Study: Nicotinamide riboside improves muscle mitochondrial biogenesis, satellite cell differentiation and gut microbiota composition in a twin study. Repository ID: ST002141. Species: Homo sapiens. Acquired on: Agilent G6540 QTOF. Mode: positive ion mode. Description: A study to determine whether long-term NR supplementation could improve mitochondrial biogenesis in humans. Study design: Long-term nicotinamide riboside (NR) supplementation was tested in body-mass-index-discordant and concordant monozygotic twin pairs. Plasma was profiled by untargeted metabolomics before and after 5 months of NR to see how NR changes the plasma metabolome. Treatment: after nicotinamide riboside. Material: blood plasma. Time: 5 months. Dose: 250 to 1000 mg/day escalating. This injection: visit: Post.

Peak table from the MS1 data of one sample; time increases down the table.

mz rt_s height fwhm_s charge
147.984 5 5.1e2 21 -
142.123 5 6.1e2 5 -
462.316 5 3.9e2 7 -
352.320 6 5.0e2 14 -
121.088 6 4.7e2 15 -
498.412 7 5.3e2 4 -
198.185 7 4.3e2 6 -
230.175 8 4.5e2 7 -
218.077 9 7.2e2 3 -
528.428 9 4.7e2 8 -
256.175 9 6.2e2 19 -
294.206 9 5.9e2 4 -
327.199 9 4.3e2 6 -
251.186 10 5.6e2 12 -
354.337 10 5.5e2 5 -
153.139 10 4.6e2 16 -
293.259 10 4.1e2 6 -
392.289 10 4.0e2 8 -
372.344 10 3.9e2 6 -
209.162 10 7.6e2 13 -
223.216 10 6.4e2 8 -
199.182 10 5.9e2 3 -
167.117 10 5.8e2 15 -
245.194 10 4.9e2 15 -
223.179 10 4.6e2 4 -
300.227 10 4.0e2 6 -
347.316 11 6.7e2 18 -
146.061 11 4.9e2 11 -
138.102 11 4.9e2 13 -
147.056 11 4.0e2 11 -
227.174 12 1.7e3 20 -
484.407 12 4.7e2 7 -
351.328 12 8.9e2 8 -
142.122 12 6.3e2 8 -
185.164 13 5.6e2 16 -
454.374 13 5.5e2 4 -
235.134 13 7.5e2 4 -
74.096 13 5.2e2 14 -
429.341 13 5.1e2 7 -
452.353 14 5.5e2 4 -
251.152 14 5.2e2 12 -
170.153 14 4.3e2 7 -
313.329 15 5.6e2 5 -
155.117 15 4.9e2 5 -
206.136 15 4.6e2 5 -
196.145 15 4.2e2 4 -
123.055 15 4.8e2 4 -
185.127 15 4.8e2 5 -
126.110 15 4.3e2 8 -
110.059 15 3.9e2 15 -
199.129 16 1.2e3 11 -
226.177 16 1.0e3 5 -
283.176 16 5.2e2 10 -
470.394 16 5.0e2 5 -
288.252 16 3.8e2 10 -
716.550 16 3.8e2 13 -
306.277 17 4.8e2 5 -
164.143 17 4.5e2 9 -
707.494 18 8.0e2 12 -
351.332 18 7.1e2 8 -
277.201 18 6.7e2 20 -
226.122 18 6.4e2 4 -
454.370 18 5.4e2 10 -
252.123 18 4.4e2 9 -
166.123 18 4.2e2 4 -
128.116 18 4.1e2 4 -
228.232 18 3.9e2 5 -
325.205 18 4.8e2 15 -
202.180 18 3.8e2 18 -
172.168 19 6.0e2 4 -
239.084 19 5.1e2 8 -
152.117 19 5.1e2 9 -
170.128 19 3.8e2 10 -
206.191 20 9.2e2 9 -
309.300 20 6.9e2 10 -
230.175 20 5.5e2 10 -
137.070 20 5.5e2 7 -
306.280 20 4.8e2 4 -
208.168 20 4.3e2 19 -
193.143 20 1.0e3 7 -
498.399 20 6.3e2 7 -
213.141 20 5.8e2 9 -
280.241 20 5.7e2 9 -
382.380 20 5.0e2 5 -
237.233 21 8.0e2 7 -
422.347 21 6.5e2 6 -
224.174 21 5.0e2 5 -
182.132 21 4.5e2 6 -
372.348 21 4.3e2 8 -
171.149 21 8.1e2 15 -
346.132 21 6.1e2 6 -
223.987 21 5.7e2 6 -
211.144 21 5.7e2 6 -
440.373 21 5.5e2 4 -
703.541 21 4.0e2 12 -
224.177 21 4.0e2 9 -
243.207 22 7.6e2 5 -
133.076 22 5.5e2 7 -
141.101 22 5.2e2 6 -
528.435 22 5.2e2 13 -
396.356 22 5.0e2 2 -
349.294 22 4.2e2 10 -
128.107 22 4.2e2 5 -
340.259 22 4.1e2 6 -
322.286 23 8.2e2 9 -
289.294 23 6.4e2 4 -
300.201 23 6.3e2 2 -
153.101 23 5.2e2 8 -
199.180 23 5.2e2 6 -
227.212 23 4.9e2 7 -
323.290 23 4.0e2 2 -
542.423 23 3.8e2 5 -
394.166 23 5.1e2 6 -
210.160 24 7.8e2 19 -
351.330 24 6.4e2 5 -
156.114 24 4.6e2 10 -
391.342 24 8.9e2 6 -
529.428 26 2.2e3 4 -
625.389 26 1.9e3 2 -
530.427 26 1.4e3 3 -
487.336 26 1.5e3 4 -
574.341 27 2.3e3 3 -
453.394 27 2.3e3 4 -
660.368 27 1.6e3 4 -
368.317 27 2.3e3 2 -
334.307 27 2.3e3 4 -
407.386 27 2.2e3 2 -
475.377 27 2.2e3 3 -
600.319 27 1.9e3 3 -
333.299 27 1.8e3 4 -
155.107 27 1.7e3 5 -
667.337 27 1.3e3 9 -
489.358 28 2.3e3 3 -
507.371 28 2.1e3 2 -
459.351 28 1.7e3 3 -
378.325 28 1.6e3 6 -
150.128 29 2.3e3 6 -
293.211 29 2.3e3 4 -
163.076 29 2.1e3 6 -
583.467 29 1.8e3 4 -
428.338 29 1.3e3 9 -
59.049 29 2.4e3 4 -
702.536 29 1.1e3 9 -
752.375 30 2.3e3 6 1
578.283 30 2.0e3 3 -
123.098 30 1.5e3 10 -
105.953 30 1.4e3 6 -
152.107 30 1.2e3 4 -
114.055 30 1.0e3 10 -
251.147 31 2.2e3 2 -
276.196 31 2.0e3 7 -
708.345 31 1.7e3 2 1
638.338 31 1.7e3 4 -
810.410 31 1.2e3 5 -
351.329 31 8.4e2 10 -
768.399 31 2.3e3 2 -
710.359 31 1.9e3 3 -
290.160 31 1.9e3 2 -
940.473 31 1.8e3 3 -
754.386 31 1.6e3 4 -
186.149 31 1.3e3 5 -
391.285 31 1.2e3 13 -
494.261 31 1.2e3 3 -
172.133 31 1.1e3 9 -
392.289 31 1.1e3 3 -
488.273 31 1.0e3 5 -
559.275 32 2.1e3 2 -
363.314 32 1.9e3 4 -
884.446 32 1.8e3 4 -
840.422 32 1.7e3 3 -
285.124 32 1.7e3 2 -
153.128 32 1.7e3 2 -
766.387 32 1.5e3 2 -
1070.537 32 1.5e3 3 1
968.473 32 1.4e3 2 1
148.112 32 1.3e3 6 -
733.365 32 1.3e3 4 -
839.414 32 1.2e3 4 -
242.174 32 1.1e3 5 -
883.439 32 1.0e3 4 -
796.398 32 2.3e3 5 1
364.308 32 2.2e3 3 -
475.218 32 1.9e3 2 -
530.282 32 1.9e3 7 -
970.485 32 1.9e3 4 -
824.408 32 1.7e3 4 1
1200.598 32 1.5e3 4 -
1012.497 32 1.4e3 4 -
199.129 32 1.3e3 9 -
896.452 32 1.2e3 4 -
169.086 32 1.1e3 6 -
128.106 32 9.6e2 3 -
510.254 32 9.4e2 2 -
322.285 32 8.9e2 6 -
689.341 32 8.8e2 2 -
378.320 32 6.6e2 6 -
178.087 33 2.2e3 2 -
1028.524 33 2.2e3 4 -
926.459 33 2.0e3 5 1
1014.510 33 1.6e3 5 -
1100.546 33 1.3e3 4 -
1026.511 33 1.3e3 3 1
205.098 33 1.2e3 4 -
890.447 33 1.1e3 3 -
599.251 33 1.0e3 7 -
854.433 33 9.9e2 4 -
1330.667 33 8.7e2 3 -
1158.586 34 1.9e3 3 1
1056.522 34 1.6e3 5 1
1144.569 34 1.5e3 4 -
408.332 34 1.4e3 4 -
856.449 34 1.4e3 2 -
208.133 34 1.3e3 4 -
804.413 34 1.1e3 2 -
129.102 34 9.6e2 10 -
1186.585 34 9.0e2 6 -
821.412 34 8.7e2 2 -
243.135 34 7.8e2 6 -
868.426 34 7.7e2 7 -
1156.576 34 7.6e2 3 -
1228.596 34 7.3e2 2 -
993.493 34 6.8e2 3 -
912.455 34 5.8e2 3 -
319.129 34 1.3e3 5 -
1013.502 34 1.1e3 5 -
1288.655 34 1.0e3 4 -
784.394 34 9.1e2 4 -
478.199 35 1.5e3 2 -
1086.537 35 7.8e2 6 -
1418.711 35 7.2e2 4 -
949.472 35 5.2e2 3 -
532.297 35 1.5e3 2 -
451.426 35 1.3e3 4 -
1116.575 35 1.0e3 2 -
869.438 35 9.7e2 6 -
541.450 35 7.9e2 7 -
155.118 35 6.3e2 5 -
615.244 36 2.3e3 2 -
582.246 36 1.7e3 2 -
162.127 36 1.4e3 9 -
143.117 36 1.2e3 9 -
546.453 36 8.4e2 4 -
902.457 36 8.1e2 2 -
363.310 36 8.0e2 6 -
998.493 36 7.2e2 5 -
316.321 36 7.1e2 6 -
1114.557 36 6.7e2 5 -
862.937 36 4.3e2 3 -
140.107 37 2.2e3 3 -
331.129 37 2.0e3 2 -
182.190 37 1.7e3 2 -
176.143 37 9.1e2 6 -
137.071 37 8.7e2 4 -
615.490 37 8.7e2 6 -
934.475 37 8.2e2 5 2
841.425 37 7.1e2 4 -
243.207 37 6.0e2 3 -
1085.540 37 5.0e2 4 -
430.385 37 2.2e3 3 -
311.314 37 1.3e3 11 -
631.241 37 1.1e3 2 -
285.125 37 9.5e2 3 -
266.223 37 9.4e2 7 -
1000.003 37 8.7e2 3 2
172.097 37 7.4e2 6 -
679.512 37 6.2e2 5 -
145.985 37 6.2e2 2 -
234.222 37 6.2e2 4 -
682.562 38 1.9e3 2 -
647.234 38 1.9e3 5 1
156.102 38 1.6e3 3 -
170.118 38 1.5e3 7 -
154.086 38 1.3e3 2 -
434.209 38 9.7e2 4 -
239.146 38 9.1e2 8 -
913.464 38 7.5e2 5 -
182.154 38 7.5e2 2 -
672.531 38 7.3e2 4 -
1128.556 38 6.9e2 4 -
372.273 38 6.6e2 4 -
708.503 38 6.4e2 6 -
992.500 38 6.3e2 5 -
391.340 38 5.5e2 3 -
471.175 38 2.1e3 2 -
139.123 38 1.6e3 12 -
168.103 38 1.5e3 2 -
194.118 38 1.4e3 12 -
903.701 38 1.3e3 2 -
285.298 38 1.1e3 10 -
649.251 38 9.4e2 2 -
1064.534 38 7.1e2 4 -
181.169 38 5.9e2 4 -
1057.529 38 5.3e2 3 -
226.216 39 1.5e3 4 -
378.325 39 1.0e3 7 -
195.148 39 8.5e2 2 -
125.071 39 6.9e2 6 -
971.488 39 4.9e2 4 -
184.169 40 7.1e2 4 -
861.424 40 5.0e2 4 -
844.526 40 1.6e3 3 -
1583.195 41 2.0e3 2 -
166.063 42 1.5e3 3 -
1499.116 42 5.1e2 3 -
1486.092 43 2.1e3 2 -
123.055 43 1.6e3 4 -
126.091 43 1.5e3 2 -
690.542 43 1.5e3 2 -
384.311 43 1.1e3 2 -
1535.131 43 1.9e3 4 -
1482.090 43 1.8e3 2 1
196.170 43 1.1e3 4 -
1560.142 43 1.0e3 3 -
89.060 43 9.5e2 6 -
738.539 43 8.1e2 2 -
182.079 43 5.9e2 4 -
800.585 44 2.0e3 4 -
584.260 44 1.9e3 2 -
797.531 44 1.9e3 7 -
650.476 44 1.8e3 4 -
300.201 44 1.2e3 7 -
826.593 44 1.0e3 3 -
816.612 44 1.0e3 3 -
824.644 44 9.9e2 4 -
825.575 44 9.3e2 3 -
390.266 44 8.9e2 2 -
172.134 45 2.2e3 2 -
802.593 45 2.0e3 3 1
1550.129 45 1.7e3 3 1
599.391 45 1.7e3 2 -
139.123 45 1.6e3 7 -
213.099 45 1.2e3 6 -
181.134 45 1.0e3 17 -
148.112 45 6.9e2 13 -
700.527 45 2.3e3 3 1
1523.095 45 1.6e3 2 1
375.178 45 1.2e3 2 -
820.521 45 1.1e3 4 -
702.538 45 1.1e3 4 -
1498.084 45 9.3e2 6 1
282.279 45 7.9e2 17 -
385.309 45 7.1e2 7 -
688.521 45 5.0e2 21 -
856.584 45 4.5e2 7 -
140.144 46 2.0e3 2 -
123.117 46 1.6e3 3 -
1500.106 46 1.2e3 4 -
738.510 46 1.2e3 3 -
237.233 46 8.9e2 13 -
356.191 46 8.6e2 4 -
175.097 46 5.6e2 4 -
846.541 46 4.3e2 9 -
752.548 46 1.3e3 4 -
799.543 46 9.2e2 6 -
428.338 46 8.9e2 12 -
825.563 46 6.0e2 7 -
131.162 46 4.5e2 4 -
665.461 46 4.3e2 16 -
164.073 47 2.2e3 2 -
532.440 47 1.9e3 18 -
381.212 47 1.8e3 3 -
421.204 47 1.1e3 4 -
311.315 47 1.0e3 4 -
155.118 47 9.5e2 4 -
285.299 47 6.0e2 4 -
821.527 47 4.5e2 10 -
288.290 48 1.9e3 10 -
717.529 48 1.3e3 4 -
199.127 48 8.3e2 9 -
410.290 48 6.0e2 6 -
836.549 48 5.5e2 6 -
616.250 48 4.3e2 5 -
826.583 48 3.8e2 5 -
364.249 48 1.8e3 4 -
332.262 48 1.6e3 4 -
537.535 48 1.1e3 18 -
427.367 48 1.0e3 2 -
213.142 48 6.7e2 4 -
144.102 48 6.6e2 13 -
440.380 48 5.5e2 5 -
496.421 49 2.2e3 33 -
364.341 49 1.6e3 21 -
377.327 49 1.4e3 34 -
336.323 49 1.2e3 5 -
533.442 49 8.1e2 18 -
615.486 49 7.5e2 9 -
322.285 49 6.8e2 28 -
230.174 49 4.7e2 7 -
186.185 49 4.6e2 4 -
239.082 49 4.6e2 4 -
308.295 49 1.9e3 19 -
428.376 49 8.0e2 9 -
470.382 49 7.2e2 3 -
168.065 49 5.3e2 5 -
682.365 50 1.9e3 5 1
212.144 50 1.7e3 32 -
516.416 50 9.3e2 16 -
137.070 50 6.2e2 4 -
213.196 50 5.7e2 8 -
406.202 50 4.6e2 10 -
